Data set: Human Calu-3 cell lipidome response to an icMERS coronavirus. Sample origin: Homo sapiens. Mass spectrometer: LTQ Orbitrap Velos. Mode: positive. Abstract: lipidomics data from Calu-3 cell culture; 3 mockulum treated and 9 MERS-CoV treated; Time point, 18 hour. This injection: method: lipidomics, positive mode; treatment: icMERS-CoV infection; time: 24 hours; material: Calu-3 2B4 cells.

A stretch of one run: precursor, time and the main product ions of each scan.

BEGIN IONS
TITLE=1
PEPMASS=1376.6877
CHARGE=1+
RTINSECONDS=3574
513.4896 33
550.4658 100
603.4259 26
722.4768 50
768.8903 35
782.7183 48
810.6448 57
840.6348 56
850.7253 72
1013.0652 28
1136.8317 32
1317.1715 95
1319.5616 26
1341.9679 39
1350.1187 29
1358.3470 57
1359.1952 39
1360.0459 29
END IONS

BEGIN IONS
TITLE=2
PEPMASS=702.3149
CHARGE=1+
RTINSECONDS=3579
95.0853 2
97.1005 3
107.0859 1
109.1009 1
111.1175 1
135.1161 2
214.7692 1
247.2422 2
265.2519 2
266.2841 5
311.2574 3
313.2716 3
339.2882 100
364.2600 15
702.3186 28
END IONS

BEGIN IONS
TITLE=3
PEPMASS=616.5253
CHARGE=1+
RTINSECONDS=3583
264.3112 5
267.2656 7
359.2680 100
360.3204 5
361.3086 4
557.4788 4
560.6939 4
581.5840 6
597.6965 4
598.6537 53
599.5994 89
END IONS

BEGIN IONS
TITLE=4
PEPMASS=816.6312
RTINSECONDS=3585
183.9986 100
184.9984 24
186.0135 9
369.2317 4
385.3904 1
432.3805 3
505.3203 2
605.7158 1
613.8100 1
631.6629 20
675.6058 2
693.5975 11
718.7123 3
757.6044 37
758.5661 1
773.5645 9
798.8107 3
799.7983 2
END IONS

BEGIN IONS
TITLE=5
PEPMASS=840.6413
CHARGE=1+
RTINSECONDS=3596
183.9764 100
185.0150 2
207.9025 3
504.2779 1
633.6188 4
641.6803 1
654.6807 1
655.6308 43
717.4304 3
742.6971 2
753.6050 4
780.6104 3
781.5805 14
782.6554 4
797.5807 2
822.7515 3
823.7629 1
840.6509 11
END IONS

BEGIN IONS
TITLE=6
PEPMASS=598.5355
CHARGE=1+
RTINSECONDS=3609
579.6237 4
580.6317 1
598.5336 100
END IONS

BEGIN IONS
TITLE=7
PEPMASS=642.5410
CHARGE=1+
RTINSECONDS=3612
268.2893 3
303.2400 3
330.2592 4
341.3000 3
356.3791 5
359.3910 10
385.3142 6
386.3433 8
526.4713 3
582.5983 5
584.5852 4
586.4821 4
606.0295 3
606.7399 6
607.4085 3
624.7027 100
625.6243 47
633.6624 4
END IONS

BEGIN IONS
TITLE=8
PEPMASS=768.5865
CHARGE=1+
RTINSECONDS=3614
95.0851 4
120.9658 4
146.9815 37
164.0080 8
184.0728 100
307.2987 4
337.2726 7
341.3039 4
363.2883 13
379.3194 25
391.3192 4
563.5379 27
585.5214 13
605.5488 9
627.5268 12
670.4723 6
709.5114 58
768.5883 8
END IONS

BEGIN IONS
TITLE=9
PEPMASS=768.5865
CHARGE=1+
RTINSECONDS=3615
184.0010 7
363.3136 4
364.2961 2
378.3124 3
379.3637 5
390.3116 16
391.3291 2
406.3625 14
407.3734 3
408.3809 2
432.3695 6
563.6605 2
585.5906 2
627.6462 39
708.8232 8
709.6254 100
725.6115 6
750.7017 6
END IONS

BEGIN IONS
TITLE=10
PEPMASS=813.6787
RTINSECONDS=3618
184.0079 100
184.8816 4
208.0143 5
606.7692 3
627.4821 3
628.6415 30
629.7256 2
630.7542 2
689.7895 1
715.6899 4
726.6459 5
752.6759 3
753.7355 23
754.6152 11
755.6743 8
771.6085 4
795.8108 11
796.8280 2
END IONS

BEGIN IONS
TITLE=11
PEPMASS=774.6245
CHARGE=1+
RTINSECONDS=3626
183.9894 100
184.9433 18
185.9258 3
504.3795 3
505.3769 5
506.4587 1
509.3740 1
532.5388 1
533.4072 2
731.5596 3
END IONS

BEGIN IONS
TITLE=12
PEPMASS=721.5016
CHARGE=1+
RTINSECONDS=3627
183.9904 100
184.9932 12
371.1396 2
483.4926 1
537.5632 2
565.5908 6
580.5754 4
597.5483 3
601.6964 1
623.6546 4
661.5660 1
663.4818 2
668.1008 1
685.5774 1
686.6826 1
702.9880 3
703.8170 6
704.7293 1
END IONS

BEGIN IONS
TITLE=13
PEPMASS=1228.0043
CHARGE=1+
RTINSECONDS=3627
468.4890 7
609.4771 8
644.4656 6
727.5006 6
760.7147 100
782.7825 5
839.8043 4
920.7698 5
1078.2925 5
1083.8513 7
1096.0745 6
1166.1211 6
1169.5806 8
1183.2294 6
1196.0634 6
1198.2402 5
1210.1490 25
1211.1471 6
END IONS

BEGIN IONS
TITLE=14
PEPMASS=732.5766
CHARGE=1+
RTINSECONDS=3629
184.0310 11
339.3136 12
340.3111 19
341.3005 10
364.2940 72
365.2853 100
366.2857 54
367.3521 19
368.3498 32
369.3593 23
392.3552 50
393.3242 77
394.3089 46
419.3144 4
420.3267 3
591.6109 4
713.6767 5
714.6241 51
END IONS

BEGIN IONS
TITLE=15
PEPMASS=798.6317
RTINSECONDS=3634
184.0238 100
185.1079 1
392.3461 1
504.4434 2
532.4567 2
657.6902 31
737.6932 2
738.6743 12
739.6462 5
END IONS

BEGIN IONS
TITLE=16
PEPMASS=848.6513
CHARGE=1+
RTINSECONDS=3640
104.1066 1
124.9995 3
184.0728 100
185.0764 3
848.6555 59
END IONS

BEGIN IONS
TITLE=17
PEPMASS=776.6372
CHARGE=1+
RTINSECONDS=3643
184.0006 100
185.0111 21
186.0140 5
652.6910 3
733.6343 2
END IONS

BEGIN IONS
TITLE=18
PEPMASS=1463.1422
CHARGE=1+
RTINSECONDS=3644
392.3938 63
393.3674 46
591.8019 28
592.4424 13
593.0864 13
719.7413 9
730.7136 70
731.8220 94
732.7554 100
733.6821 22
982.1761 14
982.9797 22
984.0648 32
1160.8311 9
1289.5050 13
1403.1776 12
1427.1473 10
1445.3182 19
END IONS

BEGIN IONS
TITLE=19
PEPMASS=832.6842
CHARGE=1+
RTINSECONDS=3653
183.9694 29
385.3170 9
386.2355 15
387.2668 10
415.4037 12
418.2875 38
446.3453 35
447.3462 57
448.3329 37
633.6076 39
647.6216 22
670.7225 8
691.5845 100
773.5480 46
774.7000 8
803.5624 11
814.6304 30
832.6753 20
END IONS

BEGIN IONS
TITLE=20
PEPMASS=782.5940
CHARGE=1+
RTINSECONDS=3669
184.0139 5
361.2999 13
362.3195 19
363.2994 9
390.3047 11
393.3781 6
420.3701 59
421.3637 90
422.3505 47
599.5943 16
602.6331 10
620.6766 3
641.6696 26
722.6695 4
723.5715 100
738.6223 4
763.6292 14
764.6736 31
END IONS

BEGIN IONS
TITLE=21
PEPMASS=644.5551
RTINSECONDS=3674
95.0849 6
109.1004 4
189.9510 4
250.2509 12
252.2678 21
253.7276 4
262.2515 70
264.2675 100
280.2624 10
282.2779 16
348.4075 4
504.8082 3
547.0114 4
614.5814 10
626.5845 61
629.1500 3
END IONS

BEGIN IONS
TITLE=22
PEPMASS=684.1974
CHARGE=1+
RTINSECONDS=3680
147.0654 11
149.0446 20
207.0318 12
221.0840 42
223.0633 5
225.0424 18
239.0945 8
266.9984 11
281.0504 18
285.0091 12
295.1025 3
299.0608 8
341.0170 100
355.0690 56
359.0276 47
400.9834 15
429.0876 35
475.0024 6
END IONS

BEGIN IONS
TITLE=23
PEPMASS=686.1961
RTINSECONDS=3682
149.0443 31
221.0837 66
223.0792 21
225.0424 25
281.0497 22
341.0166 95
342.0172 56
343.0143 100
355.0686 70
356.0693 41
357.0666 79
359.0271 41
360.0278 24
361.0248 46
402.9812 17
429.0869 46
430.0876 37
431.0851 100
END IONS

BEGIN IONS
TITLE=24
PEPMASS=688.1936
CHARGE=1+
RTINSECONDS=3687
149.0444 29
221.0836 31
222.0840 20
223.0797 31
341.0162 28
342.0171 39
343.0143 100
344.0147 39
345.0123 43
355.0686 20
356.0683 21
357.0664 63
358.0667 26
359.0611 23
361.0250 48
362.0250 22
431.0851 28
433.0828 25
END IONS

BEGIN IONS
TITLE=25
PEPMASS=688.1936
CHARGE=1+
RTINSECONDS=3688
341.1249 6
342.0651 6
343.0161 18
344.0155 7
345.0070 8
355.0517 5
356.0530 7
357.0609 25
358.1449 8
359.0855 10
429.1370 17
430.1576 28
431.1078 100
432.1027 71
433.0849 90
447.2377 3
449.1613 3
671.4156 12
END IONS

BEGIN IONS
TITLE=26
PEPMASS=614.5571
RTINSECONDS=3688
162.9469 8
191.2433 7
248.2360 10
250.2512 21
261.7694 7
262.2538 15
264.2677 32
314.2757 9
321.0689 9
336.3233 7
340.2869 8
341.2943 10
404.4759 7
431.8252 7
434.9638 7
579.5219 13
596.5858 13
614.5579 100
END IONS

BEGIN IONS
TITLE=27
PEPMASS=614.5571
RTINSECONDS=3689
265.2487 1
313.2981 22
314.3119 44
315.2924 26
339.3459 17
340.3372 34
341.3521 25
577.7001 2
578.8511 4
579.6473 100
580.4202 2
595.7141 6
596.7226 16
597.6157 92
END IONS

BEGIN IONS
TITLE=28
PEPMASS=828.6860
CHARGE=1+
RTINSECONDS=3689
95.0849 3
120.9656 25
121.1004 3
135.1163 3
145.9973 5
164.0078 39
184.0727 100
185.0764 5
335.3298 11
442.3033 3
463.2212 4
473.2994 3
489.2357 15
648.6256 10
665.5857 8
687.5665 34
705.5783 5
785.5432 43
END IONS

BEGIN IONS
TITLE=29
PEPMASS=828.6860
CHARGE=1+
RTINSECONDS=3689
183.9973 5
442.3253 8
468.3583 2
489.3802 3
507.2590 3
629.6265 2
648.7004 2
666.6877 95
687.6436 15
705.6764 9
769.4559 2
785.5963 100
810.7079 5
END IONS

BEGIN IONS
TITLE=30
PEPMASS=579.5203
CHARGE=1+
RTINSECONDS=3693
123.1073 8
135.0707 13
137.0938 10
149.1100 10
151.1202 9
239.2439 50
240.2327 44
247.2649 25
248.2570 23
265.2831 97
266.2574 100
295.3528 10
309.3596 9
313.3189 23
314.3207 23
321.3080 16
322.3138 23
504.5999 20
END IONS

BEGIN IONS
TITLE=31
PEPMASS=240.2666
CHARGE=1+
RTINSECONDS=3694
57.0506 12
71.0747 7
83.1160 100
85.0517 22
97.0380 88
109.0886 13
111.1440 34
125.0267 23
156.1008 8
178.1301 8
180.2021 10
181.2238 35
182.1911 12
198.0654 12
204.0316 10
205.0933 32
222.1957 88
223.1592 49
END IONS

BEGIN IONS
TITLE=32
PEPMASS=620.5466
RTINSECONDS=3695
265.1702 15
321.3794 17
352.3757 7
362.3925 13
363.3103 11
601.6995 9
602.6596 100
603.6220 41
END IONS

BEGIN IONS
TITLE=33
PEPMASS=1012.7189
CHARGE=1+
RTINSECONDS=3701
850.6715 15
851.6760 7
1012.7236 100
END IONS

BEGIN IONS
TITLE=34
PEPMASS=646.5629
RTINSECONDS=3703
269.3156 2
270.3266 1
282.3484 3
287.2324 6
288.3412 5
361.4161 3
362.4054 7
363.3593 2
387.3584 2
388.4597 3
389.4625 3
484.4903 2
600.7462 3
610.6581 2
611.6979 4
616.7756 4
628.7205 100
629.6484 24
END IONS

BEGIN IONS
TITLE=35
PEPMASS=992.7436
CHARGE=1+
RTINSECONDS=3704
410.3467 14
644.8376 11
649.7147 33
650.7253 15
659.8527 12
668.8856 10
774.6627 11
810.7463 16
887.9128 12
910.7984 13
932.9527 63
933.8801 23
934.7715 14
957.0197 11
957.9584 20
960.6622 15
974.9130 100
975.8677 94
END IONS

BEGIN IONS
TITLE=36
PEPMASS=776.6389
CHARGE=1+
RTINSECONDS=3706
183.9987 100
184.9678 21
185.9581 6
635.6074 2
652.6050 12
733.5186 1
END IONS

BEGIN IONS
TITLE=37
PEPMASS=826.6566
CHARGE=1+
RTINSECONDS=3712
184.0207 100
184.9874 11
186.0314 3
221.9844 2
488.3141 1
627.6338 9
643.7154 1
685.7040 3
725.5919 5
766.6945 3
767.7419 4
783.6727 2
808.8755 1
817.5057 1
END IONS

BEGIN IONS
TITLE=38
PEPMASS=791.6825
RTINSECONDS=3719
183.9792 100
184.9816 19
185.9902 5
606.6318 3
666.6801 2
667.6765 2
693.6329 1
731.5317 3
732.5490 3
747.5628 2
748.5769 2
772.7864 3
773.7581 5
791.6850 11
END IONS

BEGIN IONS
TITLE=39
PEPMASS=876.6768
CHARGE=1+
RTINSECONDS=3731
184.0014 100
492.4880 2
564.6073 3
577.5993 2
691.8051 2
693.5922 3
714.7883 2
735.6902 24
775.5689 2
794.6989 6
815.8448 1
816.7122 8
817.7733 6
833.6826 1
857.8968 2
858.8144 3
859.8229 1
END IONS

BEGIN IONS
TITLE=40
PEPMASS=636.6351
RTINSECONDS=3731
95.0842 4
117.0464 4
179.1929 3
203.0083 3
251.2536 4
266.2834 22
267.2675 12
284.2933 13
323.3299 10
338.3799 5
352.0500 4
352.4013 3
395.3059 4
600.6041 14
618.6077 49
618.6904 4
629.6738 4
636.6329 100
END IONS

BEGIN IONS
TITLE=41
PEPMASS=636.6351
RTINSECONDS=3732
267.2793 3
284.3344 5
323.3147 3
454.3487 6
525.2727 3
564.6057 3
576.5413 3
577.4379 3
578.4851 12
579.5760 2
580.5320 2
581.3098 41
594.5674 3
600.7240 5
601.5456 4
618.6526 100
619.5629 22
628.0695 3
END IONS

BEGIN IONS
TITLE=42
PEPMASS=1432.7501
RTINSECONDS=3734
459.3120 37
640.6990 50
654.8184 34
699.7438 88
776.4419 36
823.8726 45
838.7642 37
867.6387 51
879.0931 40
1084.9720 40
1115.1761 34
1160.6311 48
1219.8241 97
1290.7056 41
1334.1410 39
1387.2253 35
1398.2887 35
1415.2452 100
END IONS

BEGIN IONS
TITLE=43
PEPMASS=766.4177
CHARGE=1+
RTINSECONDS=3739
95.0850 2
120.9657 9
124.9996 4
146.9815 13
164.0081 11
184.0728 100
279.2668 4
294.3141 5
295.3183 4
321.3154 3
322.3455 4
323.3488 5
561.5206 2
603.5698 3
625.5562 3
668.4729 9
707.4976 7
723.5286 9
END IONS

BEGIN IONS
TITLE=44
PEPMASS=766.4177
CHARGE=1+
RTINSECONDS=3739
183.9819 26
295.3168 2
406.3327 5
428.3315 4
526.4400 4
603.6675 3
619.6951 3
625.6104 11
641.7343 10
642.7111 2
643.6940 4
668.5211 11
706.5028 5
707.5533 100
723.5682 80
747.8213 2
748.7316 6
749.6914 4
END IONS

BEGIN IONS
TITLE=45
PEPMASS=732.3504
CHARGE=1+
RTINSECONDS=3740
184.0183 100
340.3322 2
365.3810 2
392.3704 7
393.3599 7
394.4183 5
476.4468 1
591.6531 6
633.6541 2
634.6235 2
671.8397 2
713.7469 4
714.7070 8
715.7255 2
END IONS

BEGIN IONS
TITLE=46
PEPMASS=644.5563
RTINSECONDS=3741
240.2664 6
264.3017 12
268.2751 6
278.2232 9
359.2840 26
360.3147 5
361.3739 14
362.3769 8
380.4290 11
387.3657 22
406.7788 7
535.5333 5
584.5565 9
586.6884 10
609.6613 8
625.8184 5
626.6825 97
627.5995 100
END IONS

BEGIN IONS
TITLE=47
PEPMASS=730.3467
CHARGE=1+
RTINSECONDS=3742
95.0848 2
97.1006 1
109.1009 2
121.1008 3
135.1171 3
149.1310 1
184.0725 5
247.2404 2
265.2505 3
294.3141 7
311.2596 1
339.2881 100
364.2617 2
367.3190 18
392.2907 14
555.6710 1
577.0158 1
730.3492 32
END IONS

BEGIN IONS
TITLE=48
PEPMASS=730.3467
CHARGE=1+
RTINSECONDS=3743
184.0800 1
339.2982 20
364.2420 11
367.3379 5
390.3575 1
391.3093 2
392.3187 79
418.4617 1
420.3494 1
589.5479 1
711.7127 1
712.6447 10
730.3558 100
END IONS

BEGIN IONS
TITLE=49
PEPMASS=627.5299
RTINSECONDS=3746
269.2490 13
283.2233 8
297.2939 8
311.2872 7
313.3489 11
339.3586 7
341.3884 36
359.3377 15
385.4106 5
387.4135 10
451.4945 7
493.5878 9
507.5791 7
517.5980 32
535.6253 100
553.6127 15
608.7938 17
609.7075 43
END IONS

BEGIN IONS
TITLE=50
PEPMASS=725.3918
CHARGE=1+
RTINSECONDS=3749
237.2271 1
251.2102 1
277.2430 1
333.3544 29
340.0396 28
350.4208 5
351.3650 100
364.2544 3
365.3405 2
666.6656 2
681.6232 2
706.4830 2
707.7997 15
708.4362 35
END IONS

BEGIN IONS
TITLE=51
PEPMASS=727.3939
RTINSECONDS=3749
333.3364 27
340.0031 19
341.0460 11
342.0837 25
351.2936 92
352.3279 32
353.4248 47
363.3698 7
364.3419 12
365.3015 10
454.4461 5
629.7146 7
667.6396 5
668.4843 15
669.8872 5
709.1255 7
710.2106 100
710.8720 9
END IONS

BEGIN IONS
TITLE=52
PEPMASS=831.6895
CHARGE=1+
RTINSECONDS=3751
183.9753 100
414.2861 2
415.3416 1
537.2493 1
668.6711 3
669.7062 13
689.6953 1
690.7135 5
707.6978 2
708.6434 2
772.5678 2
787.6160 8
788.6228 30
813.7076 36
END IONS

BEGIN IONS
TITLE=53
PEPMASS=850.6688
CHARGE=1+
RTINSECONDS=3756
104.1067 1
124.9996 4
184.0728 100
185.0765 3
667.6183 3
850.6710 36
END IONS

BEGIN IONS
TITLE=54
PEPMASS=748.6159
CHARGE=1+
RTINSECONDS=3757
183.9666 100
184.8844 5
186.0002 1
364.2513 8
385.2708 4
563.6328 1
606.7117 1
607.6423 9
705.5424 2
730.0279 1
730.7490 4
END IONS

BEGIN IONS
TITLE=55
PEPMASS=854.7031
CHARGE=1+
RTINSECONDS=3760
120.9655 2
124.9991 1
146.9814 4
164.0083 2
184.0727 49
185.0764 7
186.0775 3
207.9974 1
222.0130 2
631.6203 1
670.6074 13
671.6116 100
713.5782 2
737.5369 2
794.6030 5
795.6030 69
811.5588 2
END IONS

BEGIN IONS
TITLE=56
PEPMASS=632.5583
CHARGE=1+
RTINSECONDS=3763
264.2477 100
265.2457 99
266.2500 33
267.2882 9
292.2939 35
293.2750 33
294.2968 10
347.2576 6
361.2828 8
384.3640 10
385.4402 8
603.7496 5
613.6967 58
614.6819 61
615.6868 12
END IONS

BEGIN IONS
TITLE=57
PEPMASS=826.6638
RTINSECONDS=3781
183.9592 100
185.0099 2
221.9217 2
538.4385 1
627.5676 17
643.7495 1
664.7251 4
685.6512 47
725.5709 3
728.7679 1
766.6768 2
767.6328 6
808.8046 2
END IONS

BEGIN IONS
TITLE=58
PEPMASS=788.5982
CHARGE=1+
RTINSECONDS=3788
184.0402 100
185.0291 2
448.4274 1
603.6262 10
647.6837 43
689.6991 1
690.6280 2
729.5981 2
731.2650 2
732.3706 3
769.8225 2
770.7906 2
END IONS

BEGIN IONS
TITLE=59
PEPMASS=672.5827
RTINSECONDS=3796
113.0905 14
130.1674 15
244.2167 14
250.2540 26
262.2525 58
264.2683 31
290.2834 77
292.2990 100
304.9558 14
353.8886 15
490.1902 15
500.3856 14
568.6576 15
571.8760 14
593.2803 18
640.6061 16
654.6207 60
END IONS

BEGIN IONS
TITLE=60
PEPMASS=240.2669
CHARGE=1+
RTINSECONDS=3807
57.0682 17
69.0747 36
83.0340 84
85.1133 27
97.0498 100
111.0804 45
125.1367 18
180.1076 7
181.1315 12
182.2203 6
183.1294 5
196.1842 5
197.1890 4
198.2059 5
205.2184 14
221.2150 9
222.1071 51
223.2341 20
END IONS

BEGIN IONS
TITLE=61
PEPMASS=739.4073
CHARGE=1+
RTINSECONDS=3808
251.2426 2
340.0042 21
347.3630 32
365.3900 100
378.1233 2
442.3184 4
592.6292 11
593.7495 4
614.6662 10
615.7230 4
618.6934 14
619.6938 22
640.6913 19
641.7394 17
679.6064 6
680.5728 3
720.9572 8
722.2384 50
END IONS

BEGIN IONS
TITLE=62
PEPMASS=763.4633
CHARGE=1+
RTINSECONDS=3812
184.0114 39
184.9785 7
282.1142 7
283.0393 13
284.0245 9
322.0097 23
389.4373 46
407.4317 100
506.1714 14
507.1877 11
508.1693 11
620.7051 7
621.7081 28
622.6948 16
639.6356 10
665.6528 11
745.8687 12
746.5085 19
END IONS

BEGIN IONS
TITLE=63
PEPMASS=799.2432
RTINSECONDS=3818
183.9811 40
184.9968 3
591.6913 2
593.7361 2
614.8190 1
615.7709 4
616.6724 2
643.7222 2
657.6982 7
658.7014 24
738.6151 8
739.6311 100
740.7059 39
741.6296 2
755.5015 6
756.7054 3
780.7769 5
781.7474 12
END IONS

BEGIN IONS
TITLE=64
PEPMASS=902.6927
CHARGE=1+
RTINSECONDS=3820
183.9822 100
550.5829 1
592.6064 7
719.7444 4
761.7943 5
842.6604 22
843.8023 10
845.0620 2
866.8655 1
884.0730 3
884.8965 6
885.8201 2
END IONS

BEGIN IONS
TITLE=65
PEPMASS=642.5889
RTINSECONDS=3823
264.2554 6
278.2827 5
292.3460 3
339.2984 8
340.2759 17
341.2842 24
342.3486 20
343.2939 14
355.3261 3
369.3494 3
399.4529 2
584.5091 2
606.6370 4
607.6069 50
622.7780 2
623.7495 4
624.6862 100
625.5964 43
END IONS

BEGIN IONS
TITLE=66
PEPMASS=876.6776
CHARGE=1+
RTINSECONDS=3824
183.9635 100
508.3355 1
526.4171 6
566.5156 3
590.5118 2
689.7354 1
690.8372 2
691.7307 7
693.7734 1
735.6711 43
794.7791 1
815.6157 3
816.6938 26
817.6623 16
857.9217 1
858.8378 3
859.9044 1
END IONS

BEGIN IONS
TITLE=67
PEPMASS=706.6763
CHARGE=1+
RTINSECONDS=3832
124.9988 5
155.1792 1
184.0727 100
185.0767 4
264.2681 8
282.2798 1
294.0104 1
323.0604 1
327.0770 16
328.0792 8
329.1462 1
453.2174 11
454.2209 13
477.9801 1
549.8834 1
579.3635 2
580.3588 8
618.9749 1
END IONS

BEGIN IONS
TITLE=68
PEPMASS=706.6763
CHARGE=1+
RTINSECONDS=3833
183.9815 34
185.0224 2
453.3029 4
454.3060 7
565.6999 4
579.3974 32
580.4432 81
581.5079 2
607.7836 3
630.6551 37
646.1279 3
646.7689 2
648.6500 48
670.7053 2
671.7224 2
688.5831 21
689.5146 5
706.6865 100
END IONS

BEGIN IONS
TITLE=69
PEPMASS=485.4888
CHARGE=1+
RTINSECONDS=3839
165.0128 60
194.0106 80
237.9380 85
293.1680 84
293.3571 98
467.4240 100
END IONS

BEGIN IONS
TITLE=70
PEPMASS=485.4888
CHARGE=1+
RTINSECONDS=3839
301.3007 6
313.1351 6
353.1830 15
354.9903 7
359.2988 6
379.3163 6
397.2567 7
411.3422 7
425.2334 13
428.2986 6
429.3485 8
442.2838 6
449.3948 13
450.2947 6
467.4192 100
468.4354 28
477.2729 7
483.3021 8
END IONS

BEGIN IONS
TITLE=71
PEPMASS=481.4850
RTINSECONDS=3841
111.1275 5
123.1476 4
125.1197 5
139.1230 4
149.1095 5
153.1498 4
163.1608 5
167.1617 5
177.2061 4
181.2001 4
195.2041 4
209.1463 4
224.2726 4
280.3338 4
294.3394 5
308.3782 4
425.7704 100
427.4597 67
END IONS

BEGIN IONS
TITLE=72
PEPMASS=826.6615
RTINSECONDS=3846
183.9646 61
221.9230 1
504.3746 3
621.6561 2
627.5731 6
642.7118 2
643.6538 2
646.7311 2
684.6966 2
685.6421 8
725.5261 3
765.7714 6
766.6861 70
767.6253 100
768.2703 2
782.5834 6
783.6348 14
808.8416 2
END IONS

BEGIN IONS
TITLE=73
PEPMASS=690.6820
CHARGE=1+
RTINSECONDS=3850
95.0853 4
97.1005 3
109.1011 4
111.1163 4
139.1060 3
173.7991 3
184.0726 100
332.0055 3
339.2729 3
374.4537 3
409.2521 3
453.2173 4
465.0669 3
565.3409 6
579.3688 3
674.8576 3
690.6871 15
END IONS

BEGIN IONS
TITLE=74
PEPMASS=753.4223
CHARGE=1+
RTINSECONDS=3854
195.1527 1
263.2857 1
265.2994 2
291.2599 1
340.0228 21
361.3918 38
379.3853 100
392.3182 3
393.3486 1
709.6792 1
734.5441 2
736.2590 34
END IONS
